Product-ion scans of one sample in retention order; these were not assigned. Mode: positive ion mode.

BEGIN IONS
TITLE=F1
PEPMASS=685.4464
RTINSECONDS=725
227.0706 13
266.0963 11
431.1237 7
499.1560 7
523.8499 7
603.6832 7
606.2098 8
655.7468 7
664.8062 7
683.7808 100
END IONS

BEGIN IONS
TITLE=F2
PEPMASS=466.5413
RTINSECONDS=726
159.0451 20
227.0627 51
266.0958 76
357.4087 26
382.3451 19
463.4539 22
463.5112 100
464.0079 85
464.5251 51
465.0146 42
END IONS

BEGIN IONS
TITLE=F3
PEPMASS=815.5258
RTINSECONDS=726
227.0620 100
266.0912 42
337.3048 40
363.1049 41
374.1449 34
381.2948 35
496.8593 35
648.7555 39
721.8677 36
813.1282 34
END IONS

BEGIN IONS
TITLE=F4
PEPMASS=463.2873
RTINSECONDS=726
159.0427 22
227.0676 100
241.1075 19
275.3075 24
333.7313 22
376.6713 20
384.9068 25
393.4067 41
461.3863 18
461.4663 22
END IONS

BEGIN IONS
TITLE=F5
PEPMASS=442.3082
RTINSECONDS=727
47.9880 83
159.0467 80
169.0846 100
177.1808 73
187.1455 83
300.2209 80
309.3507 86
332.2781 83
367.4480 81
380.8207 80
END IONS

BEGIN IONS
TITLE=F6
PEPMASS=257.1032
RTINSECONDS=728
188.0715 100
211.1013 73
217.2330 89
239.2051 77
241.9436 89
255.1857 71
END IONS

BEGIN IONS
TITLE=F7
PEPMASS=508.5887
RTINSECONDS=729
133.0834 9
155.0720 10
226.9532 17
254.2820 22
282.3077 17
437.2388 12
438.2356 12
441.2968 14
442.2872 11
508.5825 100
END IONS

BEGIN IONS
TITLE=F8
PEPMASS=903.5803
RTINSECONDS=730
158.9636 24
221.1426 12
226.9520 100
362.9245 18
566.8856 20
634.8940 14
635.2871 12
702.8707 20
770.8530 24
771.8364 14
END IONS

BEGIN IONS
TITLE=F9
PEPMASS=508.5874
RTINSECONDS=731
171.1065 38
216.9786 45
226.9990 56
228.2874 41
250.1335 41
305.0461 55
317.2666 38
421.3298 43
437.2609 39
506.6813 100
END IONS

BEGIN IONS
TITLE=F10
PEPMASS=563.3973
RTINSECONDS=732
159.0410 62
173.1632 12
227.0616 100
295.0796 29
311.3283 12
351.2997 12
363.1076 54
431.1262 58
561.5991 19
561.6744 45
END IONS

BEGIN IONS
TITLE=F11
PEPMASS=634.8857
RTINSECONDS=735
159.0429 24
227.0655 100
295.0856 8
363.1100 76
364.1117 12
431.1318 52
432.1324 7
499.1528 20
567.1783 10
569.6092 8
END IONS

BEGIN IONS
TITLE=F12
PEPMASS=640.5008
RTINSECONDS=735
227.0690 100
266.0969 58
374.3620 47
384.4116 55
440.4980 71
469.5442 54
553.5842 72
569.6066 57
623.7918 61
638.6815 61
END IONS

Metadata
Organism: Cyanobacteria
Acquired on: maXis
Preparation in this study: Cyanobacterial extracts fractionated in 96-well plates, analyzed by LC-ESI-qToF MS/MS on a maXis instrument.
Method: LC-ESI-qToF MS/MS, maXis
Data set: Cyanobacteria
